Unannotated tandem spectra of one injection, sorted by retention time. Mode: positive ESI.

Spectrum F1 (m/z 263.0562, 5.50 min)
- ABUNDANT (> 30 %): 169.094 173.022 191.004 203.017 223.066 224.063 225.043 259.910 261.128 263.060

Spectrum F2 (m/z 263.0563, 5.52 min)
- ABUNDANT (> 30 %): 225.041 263.060
- LESS ABUNDANT (5–30 %): 155.976 159.969 165.985 173.924 178.011 224.061 239.020 251.974

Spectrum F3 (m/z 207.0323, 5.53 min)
- ABUNDANT (> 30 %): 125.982 146.994 149.021 151.027 158.021 161.955 163.001 180.001 184.908 191.001

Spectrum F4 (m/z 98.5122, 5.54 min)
- ABUNDANT (> 30 %): 87.004 96.009
- LESS ABUNDANT (5–30 %): 77.999 79.000 82.996 88.005 88.022 95.010 97.001

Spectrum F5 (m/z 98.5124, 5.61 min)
- ABUNDANT (> 30 %): 78.000 87.004 96.010
- LESS ABUNDANT (5–30 %): 78.998 85.023 86.005 88.004 94.032

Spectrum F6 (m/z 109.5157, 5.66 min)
- ABUNDANT (> 30 %): 87.004 96.010 97.011 99.013 106.017
- LESS ABUNDANT (5–30 %): 81.070 81.934 85.024 97.999 105.012

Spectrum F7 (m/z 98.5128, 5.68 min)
- ABUNDANT (> 30 %): 87.004 88.004 96.010
- LESS ABUNDANT (5–30 %): 76.016 78.997 94.028 97.008

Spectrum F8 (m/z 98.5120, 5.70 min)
- ABUNDANT (> 30 %): 87.004 97.010
- LESS ABUNDANT (5–30 %): 76.016 77.912 78.000 78.998 85.026 88.005 88.022 96.009

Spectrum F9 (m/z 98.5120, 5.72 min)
- ABUNDANT (> 30 %): 87.005 88.005 96.009 96.032 97.009
- LESS ABUNDANT (5–30 %): 76.019 78.000 85.023 86.007 96.984

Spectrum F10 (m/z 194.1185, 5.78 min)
- ABUNDANT (> 30 %): 135.044 194.120
- LESS ABUNDANT (5–30 %): 115.008 123.001 138.034 145.974 151.027 165.036 166.024 172.045

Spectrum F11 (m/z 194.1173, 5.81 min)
- ABUNDANT (> 30 %): 194.120
- LESS ABUNDANT (5–30 %): 88.997 125.963 133.067 135.052 136.046 176.154 177.030 179.056 188.998

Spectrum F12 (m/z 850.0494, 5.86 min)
- ABUNDANT (> 30 %): 808.004
- LESS ABUNDANT (5–30 %): 227.932 269.031 299.932 563.969 583.966 610.210 808.989 810.008 850.041

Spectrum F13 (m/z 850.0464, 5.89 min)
- ABUNDANT (> 30 %): 808.004
- LESS ABUNDANT (5–30 %): 175.980 226.978 228.910 286.157 339.935 583.976 807.857 809.007 850.057

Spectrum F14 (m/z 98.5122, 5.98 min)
- ABUNDANT (> 30 %): 87.004 96.012
- LESS ABUNDANT (5–30 %): 81.960 82.995 86.006 95.014

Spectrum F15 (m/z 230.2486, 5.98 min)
- ABUNDANT (> 30 %): 230.249
- LESS ABUNDANT (5–30 %): 100.998 102.974 108.995 115.972 131.932 168.989 171.045 185.099 212.238

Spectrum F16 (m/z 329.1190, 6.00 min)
- ABUNDANT (> 30 %): 329.116
- LESS ABUNDANT (5–30 %): 121.102 123.080 181.073 196.077 204.061 230.886 269.014 285.902 327.024

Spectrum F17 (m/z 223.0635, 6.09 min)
- ABUNDANT (> 30 %): 149.024
- LESS ABUNDANT (5–30 %): 98.984 135.049 139.009 150.025 177.054 179.989 207.031 209.013 209.082

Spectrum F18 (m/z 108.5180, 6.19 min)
- ABUNDANT (> 30 %): 87.005 96.009
- LESS ABUNDANT (5–30 %): 76.018 78.002 78.900 86.009 95.011 96.079 98.014 105.015

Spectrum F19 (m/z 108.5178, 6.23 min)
- ABUNDANT (> 30 %): 87.005 96.010
- LESS ABUNDANT (5–30 %): 77.998 86.008 97.991 99.002 105.022

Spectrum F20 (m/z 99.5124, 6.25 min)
- ABUNDANT (> 30 %): 87.004 88.005 97.009
- LESS ABUNDANT (5–30 %): 78.002 85.025 89.001 89.943 91.007

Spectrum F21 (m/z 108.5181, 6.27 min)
- ABUNDANT (> 30 %): 87.004 96.009
- LESS ABUNDANT (5–30 %): 76.019 78.004 82.996 95.011 97.012 99.034 99.944 106.014

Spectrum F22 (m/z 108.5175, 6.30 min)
- ABUNDANT (> 30 %): 87.005 96.010
- LESS ABUNDANT (5–30 %): 77.998 94.010 97.011 98.017 105.014 105.040

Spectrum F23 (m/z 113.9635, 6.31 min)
- ABUNDANT (> 30 %): 90.000 99.007 108.011 113.964
- LESS ABUNDANT (5–30 %): 80.996 81.997 91.000 94.998 100.006 102.015

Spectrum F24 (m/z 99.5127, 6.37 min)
- ABUNDANT (> 30 %): 87.003 88.004 96.009 97.011
- LESS ABUNDANT (5–30 %): 79.000 87.041 88.024 89.001 96.035 98.006

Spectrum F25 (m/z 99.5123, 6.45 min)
- ABUNDANT (> 30 %): 87.006 88.004 96.009 97.011
- LESS ABUNDANT (5–30 %): 75.999 78.999 85.026 89.001 98.005

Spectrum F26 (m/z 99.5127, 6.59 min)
- ABUNDANT (> 30 %): 87.006 89.004 96.009 97.009 98.005
- LESS ABUNDANT (5–30 %): 80.980 85.024 86.971 88.007 97.046

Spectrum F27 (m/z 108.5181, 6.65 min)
- ABUNDANT (> 30 %): 77.998 87.005 96.011 97.009 98.013
- LESS ABUNDANT (5–30 %): 80.000 82.995 85.026 95.014 106.016

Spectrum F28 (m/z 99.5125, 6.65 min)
- ABUNDANT (> 30 %): 79.000 83.001 87.007 87.029 88.006 96.032 96.995 97.010 98.009
- LESS ABUNDANT (5–30 %): 96.006

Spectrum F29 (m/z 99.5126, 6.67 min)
- ABUNDANT (> 30 %): 87.004 88.004 97.011
- LESS ABUNDANT (5–30 %): 78.002 78.996 79.016 85.022 88.027 96.011

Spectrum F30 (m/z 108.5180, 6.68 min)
- ABUNDANT (> 30 %): 87.005 96.010
- LESS ABUNDANT (5–30 %): 95.012 97.012 105.014

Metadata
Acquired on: maXis 4G
Sample: run type: blank
Project: Nobel twin study blood plasma
